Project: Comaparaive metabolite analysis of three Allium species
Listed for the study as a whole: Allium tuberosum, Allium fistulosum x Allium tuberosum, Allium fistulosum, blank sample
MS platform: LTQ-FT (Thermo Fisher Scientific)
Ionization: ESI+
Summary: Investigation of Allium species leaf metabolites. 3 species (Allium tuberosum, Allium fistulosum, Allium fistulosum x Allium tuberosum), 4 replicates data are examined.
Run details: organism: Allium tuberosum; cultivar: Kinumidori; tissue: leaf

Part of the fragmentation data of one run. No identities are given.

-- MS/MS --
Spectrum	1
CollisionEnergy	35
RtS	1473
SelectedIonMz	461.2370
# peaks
  [195.110,49]
  [213.204,187]
  [303.269,50]
  [417.039,89]
  [425.241,64]
  [428.059,79]
  [429.201,41]
  [430.056,152]
  [442.926,1000]
  [444.988,130]

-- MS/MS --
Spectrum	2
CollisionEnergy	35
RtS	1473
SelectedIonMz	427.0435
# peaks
  [278.157,140]
  [381.240,59]
  [383.083,196]
  [390.450,38]
  [394.963,57]
  [408.005,39]
  [409.265,136]
  [410.883,1000]
  [412.023,212]
  [417.890,31]

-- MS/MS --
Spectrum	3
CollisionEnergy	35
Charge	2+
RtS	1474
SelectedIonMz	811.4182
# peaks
  [666.564,84]
  [680.088,534]
  [681.093,88]
  [723.099,94]
  [736.563,1000]
  [737.481,179]
  [787.852,92]
  [788.575,112]
  [1164.569,174]
  [1165.531,99]

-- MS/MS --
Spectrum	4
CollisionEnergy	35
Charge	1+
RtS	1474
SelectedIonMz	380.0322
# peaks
  [310.043,29]
  [311.204,141]
  [311.969,1000]

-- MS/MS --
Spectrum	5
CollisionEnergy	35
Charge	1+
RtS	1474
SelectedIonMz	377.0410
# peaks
  [308.023,415]
  [308.989,1000]
  [360.992,22]

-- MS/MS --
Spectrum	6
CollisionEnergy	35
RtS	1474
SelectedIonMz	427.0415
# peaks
  [278.232,106]
  [338.929,45]
  [382.258,44]
  [383.214,91]
  [385.144,61]
  [394.902,84]
  [409.116,110]
  [410.072,77]
  [411.022,1000]
  [411.943,84]

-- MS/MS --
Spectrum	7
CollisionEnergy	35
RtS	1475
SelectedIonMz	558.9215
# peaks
  [456.270,83]
  [456.983,39]
  [462.467,741]
  [465.795,172]
  [471.759,1000]
  [503.583,178]
  [509.325,79]
  [537.432,41]
  [543.744,46]
  [547.020,260]

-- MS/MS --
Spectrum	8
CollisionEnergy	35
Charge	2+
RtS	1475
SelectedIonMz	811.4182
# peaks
  [665.782,69]
  [680.079,482]
  [680.993,118]
  [722.679,141]
  [736.593,1000]
  [737.506,184]
  [788.227,182]
  [793.095,83]
  [1164.509,162]
  [1165.466,99]

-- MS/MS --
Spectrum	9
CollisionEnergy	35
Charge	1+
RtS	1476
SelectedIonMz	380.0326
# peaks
  [311.934,1000]

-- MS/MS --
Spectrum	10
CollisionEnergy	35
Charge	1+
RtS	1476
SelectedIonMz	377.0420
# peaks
  [307.979,305]
  [308.956,1000]

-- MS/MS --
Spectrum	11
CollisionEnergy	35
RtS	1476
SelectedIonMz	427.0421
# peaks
  [278.143,105]
  [341.284,35]
  [368.871,30]
  [383.110,201]
  [385.224,35]
  [396.213,49]
  [408.420,84]
  [409.182,115]
  [411.006,1000]
  [411.966,116]

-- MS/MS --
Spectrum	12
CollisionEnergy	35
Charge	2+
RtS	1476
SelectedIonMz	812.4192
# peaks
  [666.757,133]
  [680.360,283]
  [681.072,384]
  [723.210,129]
  [736.711,327]
  [737.529,1000]
  [789.031,262]
  [802.643,99]
  [1165.582,104]
  [1166.608,138]

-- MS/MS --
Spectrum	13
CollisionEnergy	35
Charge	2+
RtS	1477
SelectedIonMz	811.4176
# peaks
  [680.106,456]
  [681.002,102]
  [722.619,112]
  [736.555,1000]
  [737.493,205]
  [788.095,190]
  [793.510,94]
  [1065.471,81]
  [1164.554,148]
  [1165.563,107]

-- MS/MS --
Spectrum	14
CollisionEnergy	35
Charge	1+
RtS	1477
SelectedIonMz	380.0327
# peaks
  [311.950,1000]

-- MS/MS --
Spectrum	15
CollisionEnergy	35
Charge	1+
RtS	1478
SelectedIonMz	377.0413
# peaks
  [307.982,269]
  [309.001,1000]

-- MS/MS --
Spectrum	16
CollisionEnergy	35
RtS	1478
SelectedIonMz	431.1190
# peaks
  [141.130,72]
  [165.128,76]
  [183.059,1000]
  [225.087,62]
  [249.009,53]
  [291.019,43]
  [395.125,39]
  [399.121,216]
  [413.119,227]
  [414.971,272]

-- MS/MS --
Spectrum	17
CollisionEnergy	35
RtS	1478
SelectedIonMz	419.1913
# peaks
  [287.983,277]
  [373.238,224]
  [378.106,1000]
  [380.949,217]
  [395.369,298]
  [396.111,833]
  [400.414,168]
  [401.175,389]
  [408.003,240]
  [409.752,251]

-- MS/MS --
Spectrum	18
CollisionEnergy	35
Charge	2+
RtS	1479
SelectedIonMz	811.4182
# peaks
  [666.018,197]
  [679.875,425]
  [680.522,417]
  [722.446,121]
  [736.288,948]
  [737.023,1000]
  [788.121,247]
  [1065.488,135]
  [1164.564,240]
  [1165.536,156]

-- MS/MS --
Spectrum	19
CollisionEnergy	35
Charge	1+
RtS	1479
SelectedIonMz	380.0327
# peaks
  [311.273,142]
  [311.953,1000]

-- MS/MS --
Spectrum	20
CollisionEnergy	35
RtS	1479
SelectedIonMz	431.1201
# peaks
  [141.047,58]
  [165.165,74]
  [183.112,1000]
  [225.015,34]
  [249.069,53]
  [291.162,46]
  [395.053,37]
  [399.010,188]
  [413.076,197]
  [414.993,276]

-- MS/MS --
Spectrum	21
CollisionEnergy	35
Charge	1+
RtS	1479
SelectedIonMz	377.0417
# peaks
  [308.111,406]
  [309.035,1000]

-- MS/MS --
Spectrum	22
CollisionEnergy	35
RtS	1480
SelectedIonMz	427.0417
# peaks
  [278.146,95]
  [340.969,38]
  [366.274,36]
  [380.937,35]
  [382.366,54]
  [394.943,117]
  [408.471,108]
  [409.290,48]
  [411.042,1000]
  [412.007,88]

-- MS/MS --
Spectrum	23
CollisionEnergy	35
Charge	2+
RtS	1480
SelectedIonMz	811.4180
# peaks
  [680.133,478]
  [722.715,135]
  [736.612,1000]
  [737.460,160]
  [787.844,94]
  [788.645,130]
  [793.213,87]
  [1065.448,77]
  [1164.560,163]
  [1165.566,94]

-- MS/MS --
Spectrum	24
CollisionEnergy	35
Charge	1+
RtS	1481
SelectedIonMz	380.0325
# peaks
  [310.015,49]
  [311.220,225]
  [311.994,1000]

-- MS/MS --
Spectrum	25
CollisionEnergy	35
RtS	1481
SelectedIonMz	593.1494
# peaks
  [359.005,522]
  [381.311,343]
  [395.023,508]
  [430.158,653]
  [431.132,927]
  [549.231,427]
  [574.225,384]
  [575.075,646]
  [576.151,336]
  [577.193,1000]

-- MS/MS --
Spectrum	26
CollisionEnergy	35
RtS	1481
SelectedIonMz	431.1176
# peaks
  [141.122,58]
  [165.119,68]
  [183.022,1000]
  [207.040,34]
  [225.136,46]
  [249.144,60]
  [291.161,72]
  [399.112,289]
  [413.141,279]
  [415.002,371]

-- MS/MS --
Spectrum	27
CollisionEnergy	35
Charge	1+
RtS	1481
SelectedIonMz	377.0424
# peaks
  [308.026,370]
  [308.957,1000]

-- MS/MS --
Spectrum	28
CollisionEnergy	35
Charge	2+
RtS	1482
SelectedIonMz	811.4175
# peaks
  [666.590,82]
  [680.111,475]
  [681.075,85]
  [722.704,126]
  [736.614,1000]
  [737.525,136]
  [787.807,82]
  [788.426,78]
  [1164.604,151]
  [1165.532,89]

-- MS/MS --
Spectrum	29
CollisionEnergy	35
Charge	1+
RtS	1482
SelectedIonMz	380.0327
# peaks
  [311.939,1000]

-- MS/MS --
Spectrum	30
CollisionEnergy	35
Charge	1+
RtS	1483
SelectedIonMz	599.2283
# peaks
  [270.137,73]
  [272.314,177]
  [406.960,99]
  [426.033,82]
  [465.451,66]
  [552.799,98]
  [555.192,135]
  [562.989,1000]
  [580.930,649]
  [583.267,77]

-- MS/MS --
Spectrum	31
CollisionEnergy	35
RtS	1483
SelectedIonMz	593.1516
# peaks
  [247.042,265]
  [341.292,328]
  [359.180,367]
  [430.199,369]
  [469.075,322]
  [546.833,291]
  [549.140,526]
  [557.119,609]
  [574.811,1000]
  [577.068,636]

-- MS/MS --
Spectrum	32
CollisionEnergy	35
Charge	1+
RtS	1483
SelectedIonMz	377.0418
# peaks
  [308.030,337]
  [308.986,1000]

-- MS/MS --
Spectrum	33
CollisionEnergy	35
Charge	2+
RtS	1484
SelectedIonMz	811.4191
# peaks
  [665.824,94]
  [680.056,490]
  [681.019,98]
  [722.620,115]
  [736.603,1000]
  [737.502,208]
  [788.092,185]
  [1065.436,87]
  [1164.549,149]
  [1165.591,76]

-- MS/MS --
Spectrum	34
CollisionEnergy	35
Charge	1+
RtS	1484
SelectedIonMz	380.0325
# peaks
  [311.863,1000]

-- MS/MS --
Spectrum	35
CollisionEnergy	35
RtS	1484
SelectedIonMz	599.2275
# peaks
  [270.211,203]
  [271.227,160]
  [389.092,153]
  [407.094,151]
  [436.154,146]
  [555.073,131]
  [562.559,394]
  [563.222,1000]
  [580.219,301]
  [581.056,956]

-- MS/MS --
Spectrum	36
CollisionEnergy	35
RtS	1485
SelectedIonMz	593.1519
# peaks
  [359.197,310]
  [442.936,292]
  [445.107,338]
  [469.115,343]
  [548.912,395]
  [557.145,827]
  [574.213,505]
  [575.108,1000]
  [576.179,415]
  [577.039,524]

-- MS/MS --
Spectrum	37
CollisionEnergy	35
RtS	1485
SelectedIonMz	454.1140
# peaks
  [179.023,84]
  [202.021,86]
  [219.095,1000]
  [251.066,86]
  [308.135,83]
  [324.894,352]
  [348.120,529]
  [378.988,78]
  [380.059,56]
  [436.046,31]

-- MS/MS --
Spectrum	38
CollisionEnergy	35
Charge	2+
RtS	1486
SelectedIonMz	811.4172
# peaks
  [665.954,105]
  [680.076,505]
  [681.058,82]
  [736.595,1000]
  [737.505,230]
  [787.848,96]
  [788.532,141]
  [793.268,100]
  [1164.577,218]
  [1165.532,107]

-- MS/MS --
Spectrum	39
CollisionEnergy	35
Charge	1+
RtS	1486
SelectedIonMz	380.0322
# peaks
  [311.174,85]
  [311.996,1000]

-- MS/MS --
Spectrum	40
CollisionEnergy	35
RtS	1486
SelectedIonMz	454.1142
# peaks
  [179.063,94]
  [202.112,75]
  [219.095,1000]
  [251.053,80]
  [273.072,26]
  [308.148,116]
  [324.907,406]
  [348.145,567]
  [379.027,74]
  [380.153,53]

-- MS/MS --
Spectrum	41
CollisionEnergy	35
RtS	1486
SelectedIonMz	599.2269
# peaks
  [383.385,142]
  [389.265,162]
  [425.094,258]
  [509.039,217]
  [553.343,206]
  [555.199,191]
  [558.184,128]
  [563.086,1000]
  [580.340,289]
  [581.231,685]

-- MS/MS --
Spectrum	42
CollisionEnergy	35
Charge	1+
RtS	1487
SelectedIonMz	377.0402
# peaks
  [307.969,322]
  [308.992,1000]

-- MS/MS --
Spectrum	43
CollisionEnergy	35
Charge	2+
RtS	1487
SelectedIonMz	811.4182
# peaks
  [680.053,496]
  [681.035,95]
  [723.073,96]
  [736.562,1000]
  [737.416,181]
  [787.835,109]
  [788.607,149]
  [793.105,84]
  [1164.554,167]
  [1165.598,120]

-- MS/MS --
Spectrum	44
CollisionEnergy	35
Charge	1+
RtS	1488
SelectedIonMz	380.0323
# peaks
  [311.910,1000]

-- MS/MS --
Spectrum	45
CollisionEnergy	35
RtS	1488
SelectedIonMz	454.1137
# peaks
  [179.108,81]
  [202.120,89]
  [219.115,1000]
  [251.188,84]
  [308.079,98]
  [324.936,387]
  [330.133,24]
  [348.066,585]
  [378.955,65]
  [380.111,48]

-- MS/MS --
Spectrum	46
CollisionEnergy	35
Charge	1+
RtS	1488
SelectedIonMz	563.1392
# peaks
  [329.146,872]
  [475.066,563]
  [533.258,581]
  [534.153,1000]
  [542.442,239]
  [544.214,238]
  [545.203,617]
  [549.047,443]
  [549.676,305]
  [553.661,211]

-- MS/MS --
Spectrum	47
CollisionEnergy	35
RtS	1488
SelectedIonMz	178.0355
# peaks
  [88.042,38]
  [107.078,22]
  [132.022,33]
  [144.967,92]
  [146.030,1000]
  [150.184,34]
  [157.084,94]
  [160.006,88]
  [163.084,29]
  [166.116,45]

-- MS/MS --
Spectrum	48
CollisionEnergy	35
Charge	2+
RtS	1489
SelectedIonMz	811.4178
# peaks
  [666.116,203]
  [679.844,515]
  [680.444,339]
  [722.670,170]
  [736.338,985]
  [737.010,1000]
  [788.102,312]
  [793.423,164]
  [1164.566,281]
  [1165.524,182]

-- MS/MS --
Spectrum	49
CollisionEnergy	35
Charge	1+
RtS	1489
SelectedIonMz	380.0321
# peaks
  [310.027,23]
  [311.348,147]
  [311.996,1000]

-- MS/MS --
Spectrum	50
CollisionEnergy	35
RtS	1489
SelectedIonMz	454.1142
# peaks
  [179.091,83]
  [202.166,70]
  [219.168,1000]
  [251.108,100]
  [273.244,25]
  [308.142,105]
  [324.904,365]
  [348.087,572]
  [378.981,79]
  [380.127,53]

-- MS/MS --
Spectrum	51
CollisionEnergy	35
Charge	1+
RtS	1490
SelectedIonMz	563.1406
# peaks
  [247.042,168]
  [329.050,1000]
  [421.012,166]
  [433.112,172]
  [439.110,268]
  [533.508,577]
  [534.321,330]
  [544.914,494]
  [548.584,182]
  [549.487,355]

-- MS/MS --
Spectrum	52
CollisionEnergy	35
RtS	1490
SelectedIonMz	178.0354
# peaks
  [132.124,39]
  [136.168,40]
  [137.169,45]
  [146.166,1000]
  [157.193,171]
  [159.974,157]
  [168.880,95]

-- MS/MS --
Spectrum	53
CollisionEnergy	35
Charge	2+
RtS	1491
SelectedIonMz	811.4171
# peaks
  [666.136,202]
  [679.882,482]
  [680.525,483]
  [722.667,216]
  [736.305,974]
  [737.031,1000]
  [788.092,320]
  [801.715,123]
  [1164.515,294]
  [1165.570,177]

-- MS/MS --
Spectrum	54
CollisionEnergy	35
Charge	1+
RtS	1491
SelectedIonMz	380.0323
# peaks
  [311.915,1000]

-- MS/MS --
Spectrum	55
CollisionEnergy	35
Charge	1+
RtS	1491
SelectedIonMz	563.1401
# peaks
  [247.077,229]
  [329.216,1000]
  [433.315,384]
  [439.062,285]
  [475.069,255]
  [519.081,275]
  [533.232,281]
  [534.255,467]
  [545.238,472]
  [549.138,249]

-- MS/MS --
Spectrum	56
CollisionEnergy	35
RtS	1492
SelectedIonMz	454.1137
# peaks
  [179.059,85]
  [202.109,100]
  [219.195,1000]
  [251.111,112]
  [308.016,110]
  [324.986,429]
  [348.181,634]
  [378.950,64]
  [380.065,68]
  [436.246,38]

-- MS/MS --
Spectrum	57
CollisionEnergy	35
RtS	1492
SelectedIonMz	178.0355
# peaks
  [88.065,26]
  [132.116,21]
  [137.082,27]
  [144.988,161]
  [146.095,1000]
  [150.151,46]
  [157.136,92]
  [160.009,116]

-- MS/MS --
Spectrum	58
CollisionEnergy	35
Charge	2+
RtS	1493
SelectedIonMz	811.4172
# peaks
  [666.082,197]
  [679.873,408]
  [680.536,446]
  [722.650,219]
  [736.314,855]
  [737.037,1000]
  [788.158,278]
  [793.233,134]
  [1164.507,256]
  [1165.498,143]

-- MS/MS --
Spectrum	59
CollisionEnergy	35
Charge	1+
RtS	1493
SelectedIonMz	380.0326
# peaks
  [311.859,1000]

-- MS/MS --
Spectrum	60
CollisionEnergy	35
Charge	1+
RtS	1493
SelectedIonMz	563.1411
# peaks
  [329.150,1000]
  [353.049,401]
  [415.296,431]
  [433.269,740]
  [439.049,516]
  [516.853,429]
  [533.533,914]
  [534.248,414]
  [544.453,403]
  [545.228,414]

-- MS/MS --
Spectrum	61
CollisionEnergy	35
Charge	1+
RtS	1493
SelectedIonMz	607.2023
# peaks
  [363.180,115]
  [395.248,1000]
  [396.373,94]
  [547.286,29]
  [575.265,32]
  [585.971,21]
  [588.251,22]
  [589.174,72]

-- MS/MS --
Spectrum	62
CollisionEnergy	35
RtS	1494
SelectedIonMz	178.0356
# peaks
  [121.160,20]
  [135.942,67]
  [145.174,163]
  [146.112,1000]
  [150.053,32]
  [157.105,49]
  [160.131,103]
  [165.814,58]
  [166.854,27]
  [170.038,34]

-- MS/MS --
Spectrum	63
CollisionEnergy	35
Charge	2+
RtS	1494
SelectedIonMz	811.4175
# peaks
  [666.073,200]
  [679.786,453]
  [680.541,446]
  [722.643,196]
  [736.281,910]
  [737.020,1000]
  [788.093,277]
  [1065.471,116]
  [1164.512,240]
  [1165.514,160]

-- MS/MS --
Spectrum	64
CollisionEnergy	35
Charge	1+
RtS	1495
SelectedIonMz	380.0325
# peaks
  [310.011,22]
  [311.169,121]
  [311.982,1000]

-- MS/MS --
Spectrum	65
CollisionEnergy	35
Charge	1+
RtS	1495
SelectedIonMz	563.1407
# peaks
  [247.128,260]
  [329.117,1000]
  [433.367,359]
  [477.136,495]
  [501.971,530]
  [519.218,417]
  [533.587,963]
  [534.316,381]
  [544.865,512]
  [549.040,288]

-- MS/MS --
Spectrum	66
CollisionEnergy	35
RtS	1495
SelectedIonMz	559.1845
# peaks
  [293.142,402]
  [396.992,454]
  [438.983,551]
  [462.440,772]
  [471.837,973]
  [473.099,415]
  [498.969,1000]
  [503.404,161]
  [515.156,380]
  [546.828,229]

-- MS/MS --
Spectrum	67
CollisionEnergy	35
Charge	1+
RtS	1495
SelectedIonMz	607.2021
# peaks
  [227.172,20]
  [363.230,85]
  [395.209,1000]
  [396.202,76]
  [547.405,27]
  [563.196,21]
  [575.286,23]
  [588.700,49]

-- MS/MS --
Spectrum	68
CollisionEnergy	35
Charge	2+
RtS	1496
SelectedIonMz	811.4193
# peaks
  [665.799,73]
  [679.793,287]
  [680.531,324]
  [722.422,78]
  [736.602,1000]
  [737.489,214]
  [788.145,237]
  [1065.510,80]
  [1164.550,168]
  [1165.567,115]

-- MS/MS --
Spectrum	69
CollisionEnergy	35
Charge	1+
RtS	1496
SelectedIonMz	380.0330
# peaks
  [311.888,1000]

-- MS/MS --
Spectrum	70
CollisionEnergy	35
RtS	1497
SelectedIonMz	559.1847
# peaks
  [293.142,368]
  [397.043,456]
  [438.882,522]
  [462.453,812]
  [471.822,1000]
  [473.083,428]
  [498.365,169]
  [499.025,869]
  [515.120,344]
  [546.734,186]

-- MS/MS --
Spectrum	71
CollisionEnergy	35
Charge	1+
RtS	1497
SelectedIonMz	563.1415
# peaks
  [329.237,1000]
  [353.079,217]
  [433.246,252]
  [477.177,298]
  [501.809,429]
  [503.082,292]
  [519.157,419]
  [533.784,776]
  [544.335,246]
  [545.221,459]

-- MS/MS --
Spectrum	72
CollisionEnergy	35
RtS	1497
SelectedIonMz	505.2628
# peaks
  [413.147,42]
  [441.943,23]
  [444.998,24]
  [463.799,21]
  [473.101,1000]
  [487.081,334]
  [488.983,395]

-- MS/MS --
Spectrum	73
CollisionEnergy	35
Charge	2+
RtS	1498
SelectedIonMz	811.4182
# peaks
  [666.141,132]
  [679.891,295]
  [680.532,240]
  [722.662,105]
  [736.594,1000]
  [737.506,124]
  [788.076,175]
  [1065.484,74]
  [1164.550,161]
  [1165.552,93]

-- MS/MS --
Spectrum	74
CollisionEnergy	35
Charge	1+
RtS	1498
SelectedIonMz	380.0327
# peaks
  [311.898,1000]

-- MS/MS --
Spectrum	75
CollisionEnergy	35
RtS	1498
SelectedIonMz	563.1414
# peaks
  [247.105,350]
  [329.106,1000]
  [475.109,224]
  [476.075,221]
  [501.993,287]
  [519.014,396]
  [533.495,530]
  [534.361,391]
  [544.972,578]
  [553.474,255]

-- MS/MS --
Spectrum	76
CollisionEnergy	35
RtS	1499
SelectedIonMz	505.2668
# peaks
  [267.132,34]
  [282.998,38]
  [299.063,36]
  [422.022,33]
  [460.891,56]
  [473.106,1000]
  [487.166,503]
  [488.467,66]
  [489.116,397]
  [490.057,36]

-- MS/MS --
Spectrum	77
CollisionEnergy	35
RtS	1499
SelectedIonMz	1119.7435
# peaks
  [421.325,68]
  [523.596,101]
  [610.013,96]
  [837.886,1000]
  [885.492,59]
  [951.320,64]
  [1023.594,75]
  [1057.975,84]
  [1075.797,68]
  [1091.617,126]

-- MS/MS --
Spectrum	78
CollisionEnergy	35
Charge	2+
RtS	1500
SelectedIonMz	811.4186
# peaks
  [666.138,243]
  [680.105,838]
  [681.015,202]
  [722.633,196]
  [736.316,892]
  [737.005,1000]
  [788.135,273]
  [801.708,116]
  [1164.563,240]
  [1165.540,187]

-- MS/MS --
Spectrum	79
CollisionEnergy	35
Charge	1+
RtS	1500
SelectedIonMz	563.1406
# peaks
  [247.150,215]
  [329.127,1000]
  [353.111,193]
  [421.038,205]
  [439.151,224]
  [519.228,188]
  [533.338,208]
  [534.185,370]
  [544.389,185]
  [548.943,217]

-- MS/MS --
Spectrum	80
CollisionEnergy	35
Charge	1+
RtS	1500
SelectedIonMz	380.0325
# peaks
  [311.904,1000]

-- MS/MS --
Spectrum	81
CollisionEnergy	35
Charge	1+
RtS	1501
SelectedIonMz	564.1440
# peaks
  [329.144,1000]
  [330.132,493]
  [462.255,681]
  [472.073,500]
  [477.282,493]
  [534.308,952]
  [534.922,705]
  [536.894,736]
  [542.919,438]
  [545.256,489]

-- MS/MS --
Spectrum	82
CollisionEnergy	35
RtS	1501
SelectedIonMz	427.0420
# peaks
  [278.241,129]
  [366.207,27]
  [383.041,47]
  [384.218,32]
  [394.965,59]
  [396.091,25]
  [409.238,72]
  [410.954,1000]
  [412.096,85]

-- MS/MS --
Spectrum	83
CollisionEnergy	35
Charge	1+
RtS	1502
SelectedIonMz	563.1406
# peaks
  [247.091,217]
  [311.249,142]
  [329.061,1000]
  [395.230,152]
  [438.980,322]
  [533.356,178]
  [534.229,327]
  [544.606,181]
  [545.215,247]
  [549.099,170]

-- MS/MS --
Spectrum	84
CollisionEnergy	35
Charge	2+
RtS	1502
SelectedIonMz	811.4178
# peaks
  [666.134,117]
  [679.807,254]
  [680.514,295]
  [722.641,132]
  [736.613,1000]
  [737.535,157]
  [787.878,119]
  [788.615,122]
  [1164.562,158]
  [1165.543,108]

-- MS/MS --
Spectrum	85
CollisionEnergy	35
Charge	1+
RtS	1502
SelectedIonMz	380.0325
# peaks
  [311.179,89]
  [312.001,1000]

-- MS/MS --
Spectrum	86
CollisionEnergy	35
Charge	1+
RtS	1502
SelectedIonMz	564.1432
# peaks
  [247.120,313]
  [329.068,950]
  [438.926,378]
  [462.234,355]
  [471.859,424]
  [534.492,1000]
  [536.763,669]
  [542.610,554]
  [545.234,562]
  [552.315,344]

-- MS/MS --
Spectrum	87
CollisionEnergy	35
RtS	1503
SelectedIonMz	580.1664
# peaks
  [195.203,108]
  [367.238,1000]
  [368.264,229]
  [418.368,119]
  [515.865,484]
  [547.283,224]
  [548.227,152]
  [550.387,804]
  [551.544,99]
  [570.437,691]

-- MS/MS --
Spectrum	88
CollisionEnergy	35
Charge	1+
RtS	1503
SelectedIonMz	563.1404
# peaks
  [247.146,262]
  [311.195,220]
  [329.096,1000]
  [353.148,233]
  [421.039,217]
  [438.956,322]
  [533.548,266]
  [534.287,123]
  [544.514,158]
  [545.282,326]

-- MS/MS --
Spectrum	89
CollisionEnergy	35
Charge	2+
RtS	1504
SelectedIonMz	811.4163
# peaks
  [666.517,74]
  [680.111,481]
  [723.037,99]
  [736.596,1000]
  [737.519,175]
  [788.082,154]
  [793.184,69]
  [1065.480,72]
  [1164.556,161]
  [1165.584,107]

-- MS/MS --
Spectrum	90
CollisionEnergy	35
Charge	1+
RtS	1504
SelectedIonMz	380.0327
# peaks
  [310.108,20]
  [311.228,119]
  [311.978,1000]

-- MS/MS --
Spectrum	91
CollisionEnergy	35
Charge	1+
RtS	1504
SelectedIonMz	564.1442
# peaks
  [329.084,1000]
  [330.234,279]
  [439.105,333]
  [471.688,828]
  [476.271,287]
  [534.476,582]
  [536.564,337]
  [542.749,706]
  [545.234,388]
  [552.998,350]

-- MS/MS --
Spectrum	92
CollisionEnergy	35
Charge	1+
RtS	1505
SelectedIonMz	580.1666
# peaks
  [195.124,146]
  [335.200,165]
  [367.168,1000]
  [368.278,221]
  [515.894,746]
  [547.242,272]
  [548.279,148]
  [550.205,721]
  [550.833,160]
  [570.394,602]

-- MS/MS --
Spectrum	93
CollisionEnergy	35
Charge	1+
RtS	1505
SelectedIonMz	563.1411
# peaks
  [177.126,124]
  [247.139,263]
  [311.148,151]
  [329.078,1000]
  [353.117,161]
  [421.079,182]
  [438.943,223]
  [533.393,165]
  [534.264,129]
  [545.103,383]

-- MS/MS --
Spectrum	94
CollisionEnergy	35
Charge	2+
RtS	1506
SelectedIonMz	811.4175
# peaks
  [680.061,522]
  [680.985,84]
  [722.617,117]
  [736.592,1000]
  [737.522,206]
  [787.846,107]
  [788.579,109]
  [1065.464,82]
  [1164.528,181]
  [1165.573,107]

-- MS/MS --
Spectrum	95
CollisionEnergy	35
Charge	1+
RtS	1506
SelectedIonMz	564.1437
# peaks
  [247.098,446]
  [329.162,1000]
  [462.222,602]
  [534.529,731]
  [536.747,321]
  [542.230,516]
  [542.969,384]
  [545.034,419]
  [546.210,355]
  [551.957,325]

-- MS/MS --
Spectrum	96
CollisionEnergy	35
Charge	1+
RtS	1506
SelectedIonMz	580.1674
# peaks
  [195.130,152]
  [367.153,1000]
  [368.241,274]
  [515.886,460]
  [547.299,291]
  [548.185,199]
  [550.241,776]
  [551.065,353]
  [570.261,493]
  [570.990,262]

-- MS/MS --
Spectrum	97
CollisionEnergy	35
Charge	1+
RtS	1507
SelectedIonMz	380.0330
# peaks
  [311.905,1000]

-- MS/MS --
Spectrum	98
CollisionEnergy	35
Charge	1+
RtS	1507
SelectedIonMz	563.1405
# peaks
  [247.084,243]
  [329.169,1000]
  [353.149,141]
  [371.198,111]
  [395.082,104]
  [439.165,200]
  [533.625,255]
  [534.363,151]
  [545.070,264]
  [549.335,109]

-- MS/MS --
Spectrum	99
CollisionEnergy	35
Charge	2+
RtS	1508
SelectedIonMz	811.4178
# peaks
  [666.560,66]
  [680.092,426]
  [681.005,78]
  [736.596,1000]
  [737.485,204]
  [787.894,96]
  [788.579,125]
  [793.242,83]
  [1164.562,143]
  [1165.520,107]

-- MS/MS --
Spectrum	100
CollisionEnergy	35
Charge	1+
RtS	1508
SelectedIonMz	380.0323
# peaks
  [309.977,21]
  [311.234,123]
  [311.949,1000]

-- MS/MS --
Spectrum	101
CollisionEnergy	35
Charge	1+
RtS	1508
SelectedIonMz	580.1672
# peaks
  [195.196,135]
  [367.276,1000]
  [368.289,234]
  [515.898,203]
  [547.305,296]
  [548.285,155]
  [549.821,224]
  [550.477,625]
  [551.543,143]
  [570.467,548]

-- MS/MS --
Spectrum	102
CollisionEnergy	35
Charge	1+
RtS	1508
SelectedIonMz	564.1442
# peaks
  [329.008,678]
  [330.124,390]
  [438.852,316]
  [471.302,337]
  [534.419,1000]
  [536.446,522]
  [542.852,792]
  [545.257,453]
  [546.134,356]
  [552.378,391]

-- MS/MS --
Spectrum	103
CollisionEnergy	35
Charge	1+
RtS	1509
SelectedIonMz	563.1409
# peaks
  [247.052,198]
  [311.340,96]
  [329.139,1000]
  [353.251,115]
  [420.926,139]
  [439.083,210]
  [519.166,105]
  [533.589,249]
  [544.323,103]
  [545.169,257]

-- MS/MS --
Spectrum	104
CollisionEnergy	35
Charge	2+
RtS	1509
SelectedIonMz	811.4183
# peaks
  [666.109,205]
  [680.082,905]
  [681.049,122]
  [722.670,269]
  [736.289,909]
  [737.062,1000]
  [788.121,299]
  [1065.452,124]
  [1164.550,252]
  [1165.553,181]

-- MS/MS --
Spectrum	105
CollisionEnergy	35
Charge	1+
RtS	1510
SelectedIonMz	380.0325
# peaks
  [311.932,1000]

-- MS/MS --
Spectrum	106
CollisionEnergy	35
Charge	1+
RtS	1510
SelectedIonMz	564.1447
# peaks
  [329.154,892]
  [439.053,188]
  [462.407,303]
  [471.730,472]
  [519.249,185]
  [534.617,1000]
  [542.759,596]
  [544.703,341]
  [545.340,213]
  [552.169,305]

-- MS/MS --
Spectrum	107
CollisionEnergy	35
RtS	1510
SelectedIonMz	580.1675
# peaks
  [195.216,126]
  [335.277,129]
  [367.189,1000]
  [368.229,240]
  [515.982,93]
  [547.256,383]
  [548.228,123]
  [550.382,871]
  [551.532,80]
  [570.447,695]

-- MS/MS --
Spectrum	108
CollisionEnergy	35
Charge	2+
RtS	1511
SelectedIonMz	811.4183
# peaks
  [666.094,120]
  [680.079,452]
  [722.664,109]
  [736.590,1000]
  [737.536,113]
  [788.151,169]
  [793.584,72]
  [1065.497,69]
  [1164.530,157]
  [1165.551,92]

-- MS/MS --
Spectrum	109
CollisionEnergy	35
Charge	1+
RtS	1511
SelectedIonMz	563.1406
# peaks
  [247.246,253]
  [311.146,246]
  [329.218,1000]
  [439.113,174]
  [475.161,194]
  [519.228,180]
  [533.292,216]
  [534.130,560]
  [545.074,382]
  [549.248,250]

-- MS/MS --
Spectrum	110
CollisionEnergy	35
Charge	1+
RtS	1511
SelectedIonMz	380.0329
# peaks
  [311.922,1000]

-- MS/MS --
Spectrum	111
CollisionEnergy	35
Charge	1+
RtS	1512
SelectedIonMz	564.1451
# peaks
  [329.185,603]
  [471.786,589]
  [509.499,195]
  [519.159,236]
  [534.537,1000]
  [536.679,591]
  [542.646,608]
  [545.017,292]
  [546.066,358]
  [548.516,255]

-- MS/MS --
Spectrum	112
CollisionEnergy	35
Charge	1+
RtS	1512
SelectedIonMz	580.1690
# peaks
  [195.227,128]
  [335.096,132]
  [367.184,1000]
  [368.306,262]
  [535.161,111]
  [547.277,361]
  [548.306,138]
  [550.270,828]
  [551.001,221]
  [570.452,565]

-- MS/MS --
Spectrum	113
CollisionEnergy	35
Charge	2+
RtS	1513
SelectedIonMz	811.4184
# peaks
  [666.036,109]
  [679.847,264]
  [680.568,303]
  [722.618,116]
  [736.598,1000]
  [737.488,179]
  [788.136,172]
  [793.205,77]
  [1164.518,150]
  [1165.508,99]

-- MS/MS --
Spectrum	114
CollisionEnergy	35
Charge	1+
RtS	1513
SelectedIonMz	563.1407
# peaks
  [247.170,196]
  [329.097,1000]
  [439.186,157]
  [475.081,158]
  [519.070,160]
  [533.145,287]
  [534.126,487]
  [544.338,137]
  [545.155,247]
  [549.264,190]

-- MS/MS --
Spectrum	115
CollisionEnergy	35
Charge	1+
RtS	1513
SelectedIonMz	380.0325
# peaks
  [311.928,1000]

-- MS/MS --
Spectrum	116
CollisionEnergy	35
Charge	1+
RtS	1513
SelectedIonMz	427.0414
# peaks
  [278.077,126]
  [338.102,28]
  [382.997,52]
  [394.474,33]
  [395.176,35]
  [408.285,52]
  [409.109,97]
  [410.893,1000]
  [412.093,133]
  [417.294,40]

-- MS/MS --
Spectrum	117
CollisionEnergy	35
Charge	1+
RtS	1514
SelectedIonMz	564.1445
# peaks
  [329.187,438]
  [330.060,328]
  [471.525,371]
  [534.266,510]
  [534.930,1000]
  [536.879,458]
  [542.479,698]
  [543.239,473]
  [545.216,352]
  [548.614,311]

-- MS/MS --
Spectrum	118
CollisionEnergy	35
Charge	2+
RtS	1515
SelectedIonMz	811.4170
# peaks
  [666.529,81]
  [680.065,462]
  [681.020,108]
  [736.563,1000]
  [737.544,159]
  [788.128,196]
  [793.214,78]
  [1164.530,174]
  [1165.541,109]
  [1221.656,75]
